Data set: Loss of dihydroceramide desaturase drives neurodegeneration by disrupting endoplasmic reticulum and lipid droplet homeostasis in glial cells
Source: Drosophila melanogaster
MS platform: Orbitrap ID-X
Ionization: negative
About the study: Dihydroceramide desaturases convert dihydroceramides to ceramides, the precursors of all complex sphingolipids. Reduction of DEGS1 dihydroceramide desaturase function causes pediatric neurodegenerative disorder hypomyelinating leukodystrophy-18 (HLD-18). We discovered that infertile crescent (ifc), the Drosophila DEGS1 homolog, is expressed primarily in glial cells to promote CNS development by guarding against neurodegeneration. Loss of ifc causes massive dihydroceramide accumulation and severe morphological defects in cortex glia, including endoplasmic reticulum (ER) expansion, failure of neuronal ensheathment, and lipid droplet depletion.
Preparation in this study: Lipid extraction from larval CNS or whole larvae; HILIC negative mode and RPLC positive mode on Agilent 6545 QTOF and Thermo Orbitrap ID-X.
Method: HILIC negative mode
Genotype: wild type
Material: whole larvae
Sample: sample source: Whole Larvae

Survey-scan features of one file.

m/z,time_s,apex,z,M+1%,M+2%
176.044,361,4.3e4,-,-,-
97.041,361,4.4e4,-,-,-
131.046,361,3.9e4,-,-,-
83.025,361,3.6e4,-,-,-
83.025,363,3.8e4,-,-,-
196.062,363,1.2e5,-,-,-
91.030,363,4.6e4,-,-,-
90.010,363,3.4e4,-,-,-
127.051,363,3.3e4,-,-,-
247.094,363,1.4e4,-,-,-
102.056,365,3.1e4,-,-,-
966.948,365,1.8e4,2,113,-
146.065,366,1.8e5,-,-,-
155.066,366,7.7e4,-,-,-
135.045,366,5.7e4,-,-,-
93.046,366,5.4e4,-,-,-
145.066,366,1.3e4,-,-,-
794.155,366,1.3e4,-,-,-
272.054,366,1.2e4,-,-,-
147.030,367,6.6e4,-,-,-
540.056,367,2.9e4,1,15,7
114.020,367,5.8e4,-,-,-
112.052,367,3.9e4,-,-,-
96.970,368,2.4e4,-,-,-
808.174,368,9.5e4,1,29,9
78.959,368,8.1e4,-,-,-
129.019,368,7.0e4,-,-,-
794.159,368,1.7e4,1,32,-
197.065,368,1.7e4,-,-,-
540.056,369,4.6e4,1,18,-
145.059,369,4.0e4,-,-,-
145.057,369,2.1e4,-,-,-
313.113,369,1.4e4,-,-,-
114.056,369,1.4e5,-,-,-
167.044,369,3.3e4,-,-,-
171.003,369,2.3e4,-,-,-
835.122,369,1.8e4,1,32,-
368.074,369,1.4e4,-,-,-
147.066,370,4.8e4,-,-,-
339.057,370,1.6e4,-,-,-
131.049,370,1.3e4,-,-,-
317.075,371,7.5e4,-,-,-
834.119,371,6.0e4,-,-,-
146.059,371,5.2e4,-,-,-
130.041,371,2.0e4,-,-,-
160.061,371,1.8e4,-,-,-
664.111,371,1.2e4,-,-,-
215.115,371,1.6e5,1,11,-
146.046,371,1.6e5,-,-,-
91.022,371,1.0e5,-,-,-
152.996,371,2.7e4,-,-,-
147.023,371,2.4e4,-,-,-
76.970,372,6.0e4,-,-,-
141.021,372,5.9e4,-,-,-
121.041,372,3.8e4,-,-,-
92.025,372,3.2e4,-,-,-
142.051,372,1.6e4,-,-,-
187.109,372,1.4e4,-,-,-
78.959,372,1.4e5,-,-,-
112.052,372,5.0e4,-,-,-
101.072,372,2.4e4,-,-,-
557.232,372,1.5e4,-,-,-
130.023,373,5.1e4,-,-,-
109.041,373,2.4e4,-,-,-
474.147,373,1.5e4,-,-,-
496.180,373,5.1e4,-,-,-
815.282,373,3.7e4,1,32,-
144.057,373,1.3e4,-,-,-
151.040,373,1.2e4,-,-,-
829.298,373,1.3e5,1,28,15
319.043,373,6.1e4,1,17,-
685.138,373,5.6e4,1,22,-
146.018,373,5.5e4,-,-,-
201.071,373,2.3e4,-,-,-
538.180,373,1.8e4,-,-,-
670.244,373,1.4e4,-,-,-
105.046,373,1.1e4,-,-,-
89.024,374,1.5e5,-,-,-
202.072,374,1.1e5,-,-,-
202.084,374,6.9e4,-,-,-
83.025,374,6.3e4,-,-,-
202.068,374,5.6e4,-,-,-
173.488,374,5.0e4,-,-,-
147.025,374,4.1e4,-,-,-
145.057,374,1.8e4,-,-,-
686.234,374,1.6e4,-,-,-
488.135,374,1.5e4,-,-,-
91.030,374,5.7e4,-,-,-
116.025,374,3.3e4,-,-,-
74.991,374,1.5e4,-,-,-
202.072,375,5.3e4,-,-,-
202.086,375,4.9e4,-,-,-
685.140,375,2.7e4,-,-,-
387.114,375,2.5e4,-,-,-
363.090,375,2.2e4,-,-,-
495.043,375,1.5e4,-,-,-
401.130,375,1.7e5,-,-,-
75.915,375,3.5e4,-,-,-
202.064,375,2.8e4,-,-,-
304.056,375,2.8e4,-,-,-
430.157,375,2.1e4,-,-,-
202.061,375,1.9e4,-,-,-
94.982,375,1.6e4,-,-,-
295.067,375,1.3e4,-,-,-
487.131,376,8.3e4,-,-,-
202.070,376,6.1e4,-,-,-
202.089,376,2.9e4,-,-,-
85.278,376,2.2e4,-,-,-
85.277,376,1.9e4,-,-,-
88.042,376,1.6e4,-,-,-
497.182,376,1.4e4,-,-,-
719.204,376,1.4e4,-,-,-
75.914,376,1.4e4,-,-,-
202.095,376,1.3e4,-,-,-
89.024,376,1.4e5,-,-,-
85.030,376,1.1e5,-,-,-
227.115,376,3.6e4,-,-,-
179.054,376,1.6e4,-,-,-
302.057,377,7.0e4,-,-,-
75.916,377,1.9e4,-,-,-
217.083,377,1.2e4,-,-,-
130.087,377,1.5e5,-,-,-
377.085,377,1.3e5,-,-,-
167.021,377,9.5e4,-,-,-
346.055,377,7.4e4,-,-,-
488.163,377,7.2e4,-,-,-
179.056,377,6.6e4,-,-,-
102.056,377,5.5e4,-,-,-
379.083,377,4.0e4,-,-,-
696.191,377,3.6e4,-,-,-
169.012,377,1.3e4,-,-,-
341.098,377,8.3e4,-,-,-
670.246,377,4.1e4,1,40,-
342.107,377,1.3e4,-,-,-
323.028,378,1.6e5,1,12,-
328.128,378,3.9e4,-,-,-
150.037,378,1.6e4,-,-,-
490.151,378,9.8e4,-,-,-
341.096,378,9.1e4,-,-,-
672.213,378,8.3e4,1,29,-
99.020,378,7.4e4,-,-,-
584.198,378,3.6e4,1,42,-
665.147,378,3.6e4,1,36,-
354.072,378,3.1e4,-,-,-
402.134,378,2.7e4,-,-,-
95.980,378,2.6e4,-,-,-
152.012,378,2.1e4,-,-,-
453.102,378,2.1e4,-,-,-
341.087,378,1.4e4,-,-,-
524.176,379,1.4e5,-,-,-
141.021,379,6.3e4,1,12,-
119.025,379,4.0e4,-,-,-
88.041,379,1.9e4,-,-,-
439.085,379,1.7e4,-,-,-
85.030,379,1.1e5,-,-,-
173.489,379,4.4e4,-,-,-
95.962,379,4.0e4,-,-,-
96.009,379,1.5e4,-,-,-
513.124,380,1.3e5,-,-,-
866.295,380,9.9e4,1,38,12
242.080,380,3.9e4,-,-,-
672.214,380,8.2e4,-,-,-
707.243,380,5.9e4,-,-,-
122.985,380,3.9e4,-,-,-
525.179,380,2.8e4,-,-,-
157.052,380,2.1e4,-,-,-
496.181,380,1.6e4,-,-,-
855.281,380,1.4e4,-,-,-
330.095,380,1.3e4,-,-,-
662.104,381,1.6e4,-,-,-
147.043,381,1.3e4,-,-,-
665.149,381,1.4e4,-,-,-
168.991,381,1.4e4,-,-,-
129.022,381,1.3e4,-,-,-
280.036,381,9.8e4,-,-,-
147.034,381,8.8e4,1,13,-
168.043,381,8.4e4,-,-,-
524.177,381,8.4e4,1,23,6
225.065,381,5.4e4,-,-,-
707.244,381,4.6e4,1,41,-
446.152,381,4.6e4,1,24,-
300.049,381,4.5e4,-,-,-
567.182,381,3.5e4,1,26,-
183.062,381,2.1e4,-,-,-
253.218,381,1.6e4,-,-,-
473.163,381,1.6e4,-,-,-
114.056,382,1.6e5,-,-,-
89.024,382,1.4e5,-,-,-
91.022,382,9.9e4,-,-,-
85.030,382,6.9e4,-,-,-
112.052,382,5.2e4,-,-,-
341.122,382,3.7e4,-,-,-
287.102,382,2.1e4,-,-,-
130.041,382,1.7e4,-,-,-
341.124,382,1.9e4,-,-,-
173.489,383,2.3e4,-,-,-
567.182,383,1.4e4,-,-,-
487.179,384,4.6e4,-,-,-
193.035,384,1.2e4,-,-,-
154.062,384,1.5e5,-,-,-
513.124,384,3.2e4,-,-,-
662.103,385,1.3e4,-,-,-
76.970,386,4.1e4,-,-,-
133.014,386,2.1e4,-,-,-
260.125,386,1.6e4,-,-,-
260.059,386,1.3e4,-,-,-
106.041,386,1.2e4,-,-,-
83.025,386,5.2e4,-,-,-
112.052,386,5.0e4,-,-,-
90.010,386,3.8e4,-,-,-
91.030,387,5.6e4,-,-,-
117.020,387,4.0e4,-,-,-
98.025,387,3.8e4,-,-,-
100.986,387,1.3e4,-,-,-
159.031,387,2.3e4,-,-,-
203.067,387,1.4e4,-,-,-
229.012,387,1.1e5,-,-,-
513.125,387,2.2e4,1,11,-
132.020,387,1.9e4,-,-,-
401.130,387,1.6e4,-,-,-
130.041,387,1.4e4,-,-,-
130.087,388,8.7e4,-,-,-
99.020,388,6.0e4,-,-,-
163.025,388,2.1e4,-,-,-
90.010,389,3.9e4,-,-,-
145.014,389,1.0e5,-,-,-
556.166,389,5.9e4,1,21,4
121.041,389,2.5e4,1,10,-
122.907,389,1.3e4,-,-,-
91.030,390,5.5e4,-,-,-
112.052,390,4.6e4,-,-,-
130.041,390,1.3e4,-,-,-
202.012,390,1.2e4,-,-,-
540.056,391,1.6e4,1,23,-
429.104,391,1.5e4,-,-,-
440.090,392,3.3e4,-,-,-
152.996,392,2.0e4,-,-,-
625.060,392,1.3e4,-,-,-
537.063,392,8.4e4,1,12,-
274.105,392,2.6e4,1,17,-
259.023,392,1.7e4,-,-,-
294.083,392,1.6e4,-,-,-
268.984,392,1.4e4,-,-,-
140.012,392,1.4e4,-,-,-
99.020,393,5.3e4,-,-,-
605.956,393,2.5e4,1,10,10
112.052,393,3.8e4,-,-,-
133.014,394,3.6e4,-,-,-
167.021,394,3.1e4,-,-,-
410.003,394,2.0e4,-,-,-
174.947,394,1.8e4,-,-,-
211.001,394,1.8e4,-,-,-
89.025,396,8.9e4,-,-,-
507.981,396,5.5e4,1,7,5
382.551,396,3.1e4,-,-,-
703.936,396,1.6e4,-,-,-
80.963,396,1.3e4,-,-,-
158.925,396,1.6e5,-,-,-
128.035,396,1.1e5,-,-,-
605.958,396,3.2e4,-,-,-
216.928,396,2.1e4,-,-,-
635.042,396,1.5e4,-,-,-
254.698,396,1.2e4,3,45,-
314.905,396,1.2e4,-,-,-
91.022,397,7.9e4,-,-,-
98.974,397,4.9e4,-,-,-
390.901,397,4.2e4,-,-,-
382.550,397,4.1e4,1,6,-
766.111,397,3.0e4,1,36,-
141.021,398,4.1e4,-,-,-
289.037,398,1.7e4,-,-,-
71.014,398,1.2e4,-,-,-
167.021,398,2.2e4,-,-,-
135.018,399,9.2e4,-,-,-
173.488,399,1.5e4,-,-,-
398.026,400,2.3e4,-,-,-
118.951,400,1.6e4,-,-,-
233.078,400,1.2e4,-,-,-
635.042,400,1.2e4,-,-,-
300.049,400,6.8e4,1,8,-
239.017,400,1.4e4,-,-,-
101.024,401,6.3e4,1,5,-
71.014,401,5.8e4,-,-,-
635.043,401,1.4e4,-,-,-
73.029,402,1.3e4,-,-,-
96.972,402,3.1e4,-,-,-
72.993,402,1.9e4,-,-,-
274.026,403,1.6e5,-,-,-
128.035,403,1.3e5,-,-,-
445.017,403,2.9e4,-,-,-
689.157,403,1.5e4,-,-,-
91.022,403,9.9e4,-,-,-
537.064,403,8.5e4,1,15,-
230.991,403,4.0e4,-,-,-
161.045,404,1.8e5,1,8,-
308.992,404,2.4e4,-,-,-
879.184,404,1.7e4,-,-,-
302.534,405,1.8e5,2,21,-
948.193,405,3.7e4,-,-,-
72.993,405,2.7e4,-,-,-
221.067,405,2.5e4,-,-,-
71.014,406,1.5e5,-,-,-
348.043,406,2.4e4,-,-,-
341.095,406,1.3e5,-,-,-
440.090,406,9.2e4,-,-,-
689.158,406,6.2e4,-,-,-
815.711,406,4.9e4,2,108,-
473.593,406,2.9e4,-,-,-
109.041,407,1.4e4,-,-,-
202.063,407,5.9e4,-,-,-
986.770,407,4.0e4,2,106,-
644.651,407,3.8e4,2,85,-
256.237,407,2.8e4,-,-,-
134.061,407,1.8e4,-,-,-
119.035,407,1.5e4,-,-,-
173.490,408,9.8e4,-,-,-
903.776,408,6.9e4,2,64,-
747.232,408,2.5e4,-,-,-
441.091,408,2.1e4,-,-,-
138.031,408,1.9e4,-,-,-
108.020,408,1.6e4,-,-,-
179.054,408,1.7e4,-,-,-
556.165,409,3.7e4,-,-,-
76.026,409,3.2e4,-,-,-
732.215,409,2.9e4,-,-,-
202.069,409,1.4e5,-,-,-
133.017,409,1.3e5,-,-,-
71.014,409,1.0e5,-,-,-
726.232,409,7.4e4,-,-,-
141.021,409,5.8e4,-,-,-
133.019,409,4.5e4,-,-,-
143.108,409,3.2e4,-,-,-
130.041,409,2.6e4,-,-,-
121.029,409,2.3e4,-,-,-
135.021,409,1.9e4,-,-,-
76.026,409,1.8e4,-,-,-
202.086,409,1.7e5,-,-,-
903.274,409,1.2e5,-,-,-
885.286,409,1.0e5,2,99,-
202.066,409,8.8e4,-,-,-
202.060,409,8.8e4,-,-,-
75.916,409,8.7e4,-,-,-
202.099,409,7.3e4,-,-,-
201.071,409,6.7e4,-,-,-
95.980,409,3.2e4,-,-,-
107.025,409,3.2e4,-,-,-
87.009,409,3.0e4,-,-,-
457.121,409,2.3e4,-,-,-
743.248,410,1.3e5,1,42,-
76.970,410,7.8e4,-,-,-
75.914,410,6.6e4,-,-,-
179.056,410,6.1e4,-,-,-
85.278,410,6.0e4,-,-,-
135.945,410,3.5e4,-,-,-
114.936,410,2.6e4,-,-,-
76.027,410,2.5e4,-,-,-
705.208,410,2.5e4,-,-,-
253.218,410,2.3e4,-,-,-
202.088,410,1.8e5,-,-,-
368.119,410,1.4e5,1,21,-
173.488,410,1.3e5,-,-,-
140.012,410,1.2e5,-,-,-
387.114,410,1.0e5,-,-,-
746.231,410,7.4e4,-,-,-
726.232,410,7.4e4,-,-,-
202.093,410,6.3e4,-,-,-
85.277,410,6.0e4,-,-,-
96.978,410,2.9e4,-,-,-
129.039,410,2.5e4,-,-,-
221.067,410,1.7e4,-,-,-
377.085,411,1.3e5,-,-,-
202.057,411,1.2e5,-,-,-
686.233,411,1.1e5,-,-,-
202.102,411,6.4e4,-,-,-
719.204,411,3.6e4,-,-,-
76.026,411,3.6e4,-,-,-
379.082,411,3.2e4,-,-,-
82.030,411,2.5e4,-,-,-
125.024,411,2.3e4,-,-,-
75.915,412,1.7e5,-,-,-
157.052,412,2.4e4,-,-,-
88.004,412,1.4e4,-,-,-
202.091,412,5.7e4,-,-,-
202.011,412,4.1e4,-,-,-
727.236,412,3.0e4,-,-,-
753.738,412,3.5e4,-,-,-
925.298,412,2.2e4,-,-,-
202.089,413,7.2e4,-,-,-
388.117,413,1.5e4,-,-,-
201.658,413,1.3e4,-,-,-
341.121,413,1.7e5,-,-,-
91.030,413,6.3e4,-,-,-
202.062,413,5.5e4,-,-,-
924.796,413,5.5e4,-,-,-
825.249,413,4.5e4,-,-,-
173.490,413,4.3e4,-,-,-
154.062,413,2.6e4,-,-,-
119.035,413,1.6e4,-,-,-
118.041,413,1.3e4,-,-,-
114.056,414,1.5e5,-,-,-
